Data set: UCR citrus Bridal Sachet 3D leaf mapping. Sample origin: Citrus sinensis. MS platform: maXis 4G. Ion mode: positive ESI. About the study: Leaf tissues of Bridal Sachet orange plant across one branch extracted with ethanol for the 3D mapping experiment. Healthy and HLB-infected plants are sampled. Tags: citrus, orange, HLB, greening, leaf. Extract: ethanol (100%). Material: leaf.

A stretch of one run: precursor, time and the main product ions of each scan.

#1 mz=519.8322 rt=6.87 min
mz,intensity
89.0552,999
131.0685,333
133.0807,819
166.0871,532
177.1083,307
199.1226,435
210.1179,275
221.1368,628
243.1456,384
254.1425,557
305.1604,435
327.2055,397
367.7724,301
451.2299,333
500.3262,327
501.3358,371
511.3186,448
511.8203,512

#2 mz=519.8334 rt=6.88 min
mz,intensity
87.0401,229
89.0555,512
124.0805,302
133.0825,999
177.1117,974
188.1013,582
210.1138,659
221.1369,449
232.1312,506
254.1398,579
276.1577,334
298.1654,280
349.1756,229
368.2545,185
371.2340,194
481.2621,328
511.3267,372
519.8325,560

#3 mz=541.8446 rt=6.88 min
mz,intensity
89.0552,344
133.0826,999
147.0769,284
175.0936,257
177.1104,840
193.1132,349
221.1402,513
239.1510,328
276.1559,355
345.2416,273
370.2325,333
371.2278,333
498.4939,279
522.8431,388
531.8563,546
533.3376,606
534.3303,344
541.8450,595

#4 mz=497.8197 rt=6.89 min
mz,intensity
89.0555,999
133.0849,754
144.0788,528
177.1136,548
191.1055,258
199.1283,412
207.0539,297
210.1117,374
221.1342,393
232.1286,412
239.1492,412
304.1972,354
348.2143,509
422.7503,297
423.9723,239
482.2628,258
489.3307,393
495.3260,361

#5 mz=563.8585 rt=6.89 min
mz,intensity
89.0569,685
133.0836,999
144.0755,221
166.0918,546
177.1111,859
191.1038,399
210.1146,325
232.1315,240
265.1643,329
276.1564,333
295.6967,260
393.2061,283
459.2785,225
553.3757,306
553.8636,275
555.8456,794
561.3962,244
563.8560,422

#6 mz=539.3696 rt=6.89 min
mz,intensity
87.0411,212
89.0565,477
131.0684,282
133.0825,607
147.0787,194
166.0875,201
177.1091,187
232.1237,173
243.1546,201
254.1455,307
437.2357,169
481.2744,208
495.2598,166
503.3058,201
520.3298,166
525.2784,159
533.3348,318
537.3432,999

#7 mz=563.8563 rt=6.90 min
mz,intensity
89.0550,551
133.0807,999
134.0858,213
147.0790,244
166.0872,364
175.0908,209
177.1126,670
188.1039,231
199.1241,355
221.1361,524
232.1318,275
254.1451,431
348.2111,195
388.2416,244
497.7920,213
499.7879,266
553.3794,213
555.8587,724

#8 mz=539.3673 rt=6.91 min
mz,intensity
89.0534,294
133.0707,95
144.0798,114
147.0767,110
161.0602,103
177.1082,287
188.1025,114
235.0673,118
279.1085,114
346.2453,125
411.9911,121
456.1265,99
463.1736,132
479.2760,99
508.0077,121
533.8268,107
536.2348,110
537.3413,999

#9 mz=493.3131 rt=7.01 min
mz,intensity
148.0877,72
215.1048,170
220.9408,95
232.0883,85
245.1156,85
288.9172,62
333.0034,85
335.0754,111
357.1475,62
378.9713,127
383.2093,69
393.0858,114
405.1528,65
411.2921,85
424.9228,75
435.9571,65
445.1246,131
493.3139,999

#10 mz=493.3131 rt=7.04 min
mz,intensity
138.0599,115
193.0214,158
199.1163,282
218.9428,115
221.1374,167
277.2224,143
283.1821,124
296.9244,139
405.8836,172
408.8573,148
412.8492,120
413.1694,167
429.2143,148
433.2468,167
447.8887,153
449.9648,158
486.8126,148
493.3114,999

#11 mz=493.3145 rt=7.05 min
mz,intensity
113.1299,67
144.0831,108
149.0162,67
188.1029,98
189.1080,105
220.9811,78
351.2118,71
374.9348,67
416.3884,74
419.2433,81
423.9459,71
426.0287,71
431.6890,98
450.1761,105
462.9074,84
469.0157,88
473.3585,108
493.3140,999

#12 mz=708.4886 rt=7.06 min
mz,intensity
147.0785,290
233.1923,397
286.9657,140
366.8790,126
373.0146,126
390.7850,187
404.8674,131
433.9530,131
510.8014,117
531.3106,126
583.2955,140
605.8564,177
616.7258,93
635.7325,117
659.0255,177
692.4747,145
705.4320,107
708.4877,999

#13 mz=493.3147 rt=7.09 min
mz,intensity
133.0844,53
228.9380,47
261.3043,45
264.8834,49
276.9859,61
277.9966,69
356.8111,51
385.1057,45
414.0188,61
415.9472,61
418.9487,49
427.7784,47
450.8249,51
473.3359,69
475.2186,51
486.8254,51
491.2602,53
493.3134,999

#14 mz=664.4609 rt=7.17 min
mz,intensity
133.0801,220
135.0780,113
147.0748,84
191.1066,74
233.1818,207
277.2202,94
279.1637,84
324.8691,87
372.8293,107
394.9748,74
440.8911,84
511.5942,78
586.9800,78
587.2932,78
647.4564,168
648.4584,78
661.4540,103
664.4680,999

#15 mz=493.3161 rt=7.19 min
mz,intensity
156.9822,87
165.0701,83
235.9697,102
246.1101,72
278.9758,79
339.8825,117
362.2180,87
381.1810,83
410.0113,94
420.0215,128
434.8547,109
441.4925,83
485.9260,75
489.3030,158
490.3802,68
491.2574,79
491.3663,72
493.3210,999

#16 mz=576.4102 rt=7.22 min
mz,intensity
87.0368,72
89.0536,209
119.0797,86
133.0798,166
165.0901,157
188.1050,180
233.1904,292
235.1899,126
276.9348,66
277.2185,143
417.8635,66
476.9404,106
521.4772,72
559.3920,392
560.3864,263
561.3978,92
574.3939,66
576.4160,999

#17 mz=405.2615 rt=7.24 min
mz,intensity
121.0638,104
163.0407,134
212.9549,160
225.9119,123
263.0929,82
266.9194,52
268.9519,100
274.9258,115
277.9720,67
309.0380,52
341.2330,52
376.8702,108
405.2661,999

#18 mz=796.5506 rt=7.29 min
mz,intensity
105.0654,118
177.1061,208
233.1955,154
257.1548,122
277.2132,149
358.9240,108
378.8658,99
416.8740,108
435.0987,108
471.9710,127
617.0312,113
645.0640,118
690.8812,108
697.1949,108
728.8477,118
779.5164,335
794.9374,108
796.5446,999

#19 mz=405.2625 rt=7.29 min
mz,intensity
91.0531,74
133.0995,99
176.1031,104
179.9571,134
212.8710,95
252.9421,130
277.8768,117
306.9658,56
329.9450,156
345.9250,87
353.2464,61
356.8566,95
371.2625,95
382.9301,65
403.2359,108
405.2662,999

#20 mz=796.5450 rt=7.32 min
mz,intensity
89.0576,77
150.0607,85
177.1055,120
198.9943,89
234.1884,85
277.2161,89
312.8687,89
465.2509,81
501.8261,77
585.2814,77
597.0113,93
605.6688,85
608.1371,81
635.2540,96
645.8571,89
731.9769,77
781.5816,108
796.5427,999

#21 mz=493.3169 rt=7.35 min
mz,intensity
127.0345,70
202.0216,64
232.0935,67
274.9225,82
278.9728,52
282.1809,73
292.9261,52
359.2101,86
382.2140,79
426.0043,61
450.8189,70
460.6954,73
464.9987,58
467.5043,104
469.0133,73
489.3715,55
491.2975,46
493.3175,999

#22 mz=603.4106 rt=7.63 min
mz,intensity
89.0555,483
121.0629,233
131.0666,280
133.0835,438
165.0934,225
168.1172,98
177.1131,536
211.1319,203
221.1420,176
233.1871,412
265.1631,123
277.2159,412
278.2168,168
303.2318,100
321.2432,149
409.2937,98
491.2733,217
603.4167,999

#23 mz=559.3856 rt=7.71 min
mz,intensity
87.0418,109
89.0555,540
121.0608,380
133.0839,726
147.0777,140
165.0889,182
177.1096,671
207.0582,137
209.1196,161
221.1426,115
233.1856,450
277.2171,525
283.1814,121
316.8273,97
321.2437,513
447.2601,865
515.3730,109
559.3914,999

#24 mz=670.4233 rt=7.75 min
mz,intensity
171.0580,36
188.0698,48
199.0957,29
232.0897,41
243.1173,44
246.1106,16
256.1684,18
303.1401,22
347.1720,21
375.1996,32
419.2257,29
420.2299,24
504.3162,17
597.3184,30
598.3293,20
667.4769,68
668.4421,19
670.4230,999

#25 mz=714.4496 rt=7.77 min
mz,intensity
199.0854,23
217.1095,18
243.1220,31
247.2937,18
277.2223,33
287.1495,47
303.1381,27
331.1605,24
375.2072,37
463.2399,48
641.3442,37
694.4633,25
705.8394,22
710.4876,31
711.4479,41
711.5353,25
712.5220,27
714.4517,999

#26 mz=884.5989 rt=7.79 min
mz,intensity
89.0564,254
121.0615,116
123.0757,81
129.0547,74
133.0824,192
149.0922,79
177.1047,104
219.0837,81
233.1935,131
259.2070,69
275.1992,79
278.2153,74
319.7670,94
655.3680,69
853.2181,74
867.5616,72
868.6046,86
884.5955,999

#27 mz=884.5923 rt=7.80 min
mz,intensity
89.0556,103
131.0649,123
133.0839,411
147.0810,206
163.0252,99
165.0922,423
175.0961,99
233.1849,263
255.1640,103
259.2087,132
277.2188,337
306.1281,111
320.8511,127
595.6318,103
761.7537,107
776.6967,136
868.5781,132
884.5948,999

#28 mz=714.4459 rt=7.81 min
mz,intensity
101.0494,20
240.1474,19
287.1457,35
391.1979,47
392.2024,33
420.2310,21
446.2111,19
463.2361,20
479.2405,41
479.2741,18
551.4519,18
601.3289,24
641.3477,26
642.3555,44
694.4766,19
700.7111,22
711.5106,32
714.4503,999

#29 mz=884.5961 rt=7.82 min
mz,intensity
133.0819,154
134.0880,95
147.0757,120
158.0567,55
177.1139,63
189.0664,53
233.1924,95
234.1968,103
235.1306,63
277.2138,189
321.2409,55
391.2063,69
838.8664,63
867.5388,69
867.5776,67
868.5567,105
881.6573,74
884.5942,999

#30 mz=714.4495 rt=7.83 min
mz,intensity
171.0607,37
199.0920,23
232.0995,23
259.1190,41
277.2116,33
287.1454,28
301.1638,33
315.1782,41
376.2044,25
435.2244,25
463.2522,40
641.3464,48
642.3552,24
656.3664,25
710.4800,31
710.7349,28
711.5093,27
714.4483,999

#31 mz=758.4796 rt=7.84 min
mz,intensity
90.0595,29
127.0386,39
155.0642,28
165.0903,33
171.0649,30
199.0957,52
215.0967,30
246.1078,43
287.1494,42
315.1801,49
365.1086,29
440.2816,33
479.2529,35
523.2716,44
669.4122,28
701.3027,29
754.5413,55
758.4783,999

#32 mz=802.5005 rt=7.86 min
mz,intensity
199.0961,32
215.0870,30
271.1486,41
303.1656,31
316.1897,38
347.1666,31
348.1829,28
375.2038,43
463.2579,55
551.3054,49
567.3013,33
568.3076,37
700.4382,32
730.3945,28
798.5279,87
798.5742,48
799.5460,43
802.5039,999

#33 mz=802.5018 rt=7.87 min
mz,intensity
89.0580,27
91.0500,28
113.0554,35
178.1161,33
202.0753,29
215.0890,29
257.1356,29
271.1512,34
347.1645,36
423.2010,25
626.6671,27
679.0150,29
689.3826,58
701.7465,34
798.5471,163
799.5472,97
800.2571,30
802.5040,999

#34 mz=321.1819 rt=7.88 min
mz,intensity
119.0911,278
129.0970,342
133.0910,240
135.0786,453
156.0565,287
170.9640,462
197.1556,176
208.9706,278
242.9422,204
264.9137,148
266.0844,185
269.0060,250
283.9860,185
295.1063,130
299.0668,518
299.8917,204
317.9237,139
321.1777,999

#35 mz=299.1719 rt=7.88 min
mz,intensity
99.0000,999
133.0913,884
149.0147,656
155.1412,656
174.0773,599
187.0259,428
196.0825,913
245.0142,599
260.0877,856
263.0509,485
278.1587,770
279.2393,571
281.0506,542
282.2735,685
283.1779,571

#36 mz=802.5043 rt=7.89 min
mz,intensity
100.0591,36
127.0331,45
165.0800,58
189.0539,34
200.0951,34
215.0824,38
259.0912,29
345.0196,39
385.0388,32
403.2280,35
479.2296,32
527.2943,35
542.0359,32
675.8446,34
730.3613,41
798.5482,155
800.4252,36
802.5013,999

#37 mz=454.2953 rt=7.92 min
mz,intensity
89.0556,683
117.0846,649
163.0297,500
177.1204,416
304.1891,766
317.0997,483
349.2982,416
378.6576,416
389.2173,483
389.7111,716
419.0632,433
424.8999,450
437.3330,400
445.2744,400
446.1391,450
451.2968,999
451.4419,600
452.3103,583

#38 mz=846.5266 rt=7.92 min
mz,intensity
155.0697,124
175.0936,117
218.0733,63
277.2112,102
287.1519,73
331.1894,85
470.8314,83
479.2445,70
534.7919,85
595.3380,97
611.3371,70
749.7009,95
774.4481,80
808.0142,228
842.5709,231
843.6042,87
844.5152,70
846.5285,999

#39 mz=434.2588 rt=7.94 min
mz,intensity
89.0510,146
121.0655,177
133.0851,151
143.0338,126
147.0788,121
186.1197,131
188.0998,187
209.1231,116
277.2178,177
359.2244,156
368.2095,146
374.9603,116
388.7855,177
390.0305,116
415.2599,237
431.2764,177
431.7444,540
434.2580,999

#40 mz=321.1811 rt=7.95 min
mz,intensity
89.0583,88
134.1074,48
139.0487,48
146.0576,63
149.0076,43
169.0742,101
189.0478,60
191.1408,55
196.0834,50
206.9989,58
238.9939,45
239.9783,86
243.0048,55
252.0806,55
274.9278,55
277.1030,91
305.2661,55
321.1822,999

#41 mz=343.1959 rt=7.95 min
mz,intensity
89.0551,138
140.0392,67
165.0896,120
177.0022,49
188.1151,85
189.0216,85
196.0865,152
207.0557,116
250.9779,80
284.2953,80
288.9480,134
314.6808,134
327.1514,98
340.9845,54
343.1929,999

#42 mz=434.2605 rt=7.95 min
mz,intensity
89.0526,117
113.1313,96
133.0819,117
135.0739,91
163.0314,122
204.1066,117
219.0515,109
233.2082,117
296.9706,122
304.1915,96
322.1163,100
332.1833,122
350.3434,122
367.2187,113
415.2558,269
431.2674,130
432.2581,274
434.2585,999

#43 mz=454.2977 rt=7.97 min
mz,intensity
89.0573,966
108.0726,340
121.0595,318
131.0674,362
133.0853,944
165.0889,307
166.0894,373
175.0862,395
232.1334,999
243.1483,395
270.1437,362
364.7312,406
380.9256,296
388.7397,340
389.7151,593
390.2050,307
448.5420,516
451.3006,900

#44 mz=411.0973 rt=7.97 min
mz,intensity
113.1287,101
163.0282,101
165.0931,75
207.0551,88
232.1030,97
255.9502,132
300.0892,75
301.1644,145
311.0491,53
321.9220,70
335.9081,110
394.9405,110
408.8150,57
408.9826,110
409.2401,911
411.0928,999

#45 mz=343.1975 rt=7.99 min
mz,intensity
112.9919,72
145.0138,76
149.0122,112
152.0537,76
177.1064,100
198.9767,76
225.9739,120
231.1242,140
240.1230,201
273.9105,76
294.9800,88
304.0262,165
329.2369,120
335.1330,108
340.2599,80
341.1974,100
341.3077,104
343.1989,999

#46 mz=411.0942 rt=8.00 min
mz,intensity
152.0549,91
165.0913,65
249.1156,71
251.1051,78
254.1396,133
294.9354,68
298.1574,61
308.8223,71
324.9726,61
331.2279,78
332.9728,87
353.2908,81
357.0294,74
385.7857,78
387.7604,97
409.1476,58
409.2380,520
411.0958,999

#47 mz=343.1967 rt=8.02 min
mz,intensity
147.0708,102
151.0007,66
156.0573,91
174.0710,75
183.0788,100
198.9523,58
212.9059,50
233.0673,86
251.0798,58
270.0875,77
295.0466,53
299.9607,58
308.8723,39
321.1907,69
321.6720,136
327.1992,89
343.1961,999

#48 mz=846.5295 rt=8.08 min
mz,intensity
133.0888,62
150.0656,82
157.0477,71
185.0756,65
243.1154,65
340.9081,62
370.9281,68
419.2238,155
523.7890,73
693.0470,68
697.2181,62
717.4001,82
735.5421,68
745.0357,73
808.0072,183
842.5697,406
843.5860,116
846.5258,999

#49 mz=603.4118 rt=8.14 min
mz,intensity
89.0621,185
131.0632,220
133.0606,148
133.0852,534
149.0918,174
177.1107,397
209.1181,144
221.1394,216
233.1859,295
253.1614,155
277.2141,545
283.1795,250
321.2444,189
322.2454,144
403.2500,140
491.0645,208
491.2875,397
603.4190,999

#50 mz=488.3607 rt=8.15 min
mz,intensity
87.0389,51
89.0557,234
121.0606,114
133.0837,241
147.0859,57
165.0877,63
177.1089,74
221.1373,52
233.1900,94
277.2201,192
359.2092,504
360.2116,69
471.3314,999
472.3352,219
473.3495,52
488.3624,713

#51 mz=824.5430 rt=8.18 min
mz,intensity
89.0555,287
149.1009,121
165.0935,95
175.0954,132
177.1289,173
221.1416,132
227.1256,132
233.1827,253
234.2017,107
271.1196,114
319.2360,92
479.2229,95
572.7798,107
621.7725,92
688.6757,92
713.4296,95
758.4764,129
824.5389,999

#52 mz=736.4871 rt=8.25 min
mz,intensity
89.0565,398
97.0957,85
122.0660,94
130.9996,103
131.0660,97
133.0813,376
140.0775,110
149.0938,88
161.0796,94
221.1270,97
233.1900,417
234.1910,113
235.1336,179
277.2157,323
315.1743,88
623.3634,119
700.3401,78
736.4865,999

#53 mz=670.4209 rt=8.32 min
mz,intensity
155.0702,87
171.0591,33
172.0415,36
188.0616,21
199.0860,46
234.1918,29
243.1354,27
260.1230,21
271.1489,22
297.9775,29
331.1714,62
333.9070,29
343.6925,28
391.2015,32
648.5208,21
665.8693,21
666.4581,22
670.4221,999

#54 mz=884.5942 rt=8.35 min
mz,intensity
89.0553,237
121.0772,87
126.9341,126
133.0830,63
147.0771,96
154.0178,68
165.0920,128
166.0716,74
227.1241,85
233.1821,93
240.0823,85
275.1996,65
277.2262,128
278.2155,74
319.2250,65
723.7720,85
867.5668,183
884.5950,999

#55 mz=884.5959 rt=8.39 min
mz,intensity
89.0594,112
163.0587,88
207.0583,88
224.9758,99
233.1897,238
234.2068,109
257.1874,88
277.2332,92
339.9295,109
355.2301,105
436.8650,82
451.3157,78
700.5027,78
773.4724,92
786.6075,92
867.5749,99
868.5730,88
884.6011,999

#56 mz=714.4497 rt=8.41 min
mz,intensity
188.0611,45
215.0847,42
243.0925,35
243.1197,34
244.1239,39
267.1689,36
279.2159,35
318.1555,33
347.1659,33
391.1866,44
435.2108,47
437.2462,31
463.2476,64
607.0681,33
655.3605,35
693.4496,58
710.5016,40
714.4462,999

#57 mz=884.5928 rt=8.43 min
mz,intensity
87.0401,136
89.0546,219
115.0493,106
133.0839,350
135.1028,90
165.0787,90
175.0942,98
175.1290,113
183.0945,117
209.1156,109
233.1886,264
277.2149,332
303.2340,132
358.8750,109
446.8189,124
805.0242,98
867.5616,136
884.5919,999

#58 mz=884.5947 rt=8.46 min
mz,intensity
87.0402,69
89.0550,165
91.0740,49
119.0484,60
122.0666,60
134.0849,58
150.0678,58
165.0902,62
216.0938,56
219.1236,51
233.1909,162
277.2140,167
278.2133,78
278.2358,62
479.2564,51
701.8124,56
869.5803,111
884.5937,999

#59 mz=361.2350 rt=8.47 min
mz,intensity
162.0077,44
186.0117,37
223.9504,57
268.9679,50
280.9836,48
298.0879,28
320.8382,48
330.2129,37
359.3209,50
361.2388,999

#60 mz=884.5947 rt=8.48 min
mz,intensity
87.0396,61
105.0628,67
133.0873,120
165.0872,193
233.1246,64
233.1871,184
262.1086,91
273.1424,61
321.2426,61
403.8864,61
602.9870,61
770.5857,102
774.2967,67
821.0491,76
838.7612,64
867.5651,146
869.5854,88
884.5941,999
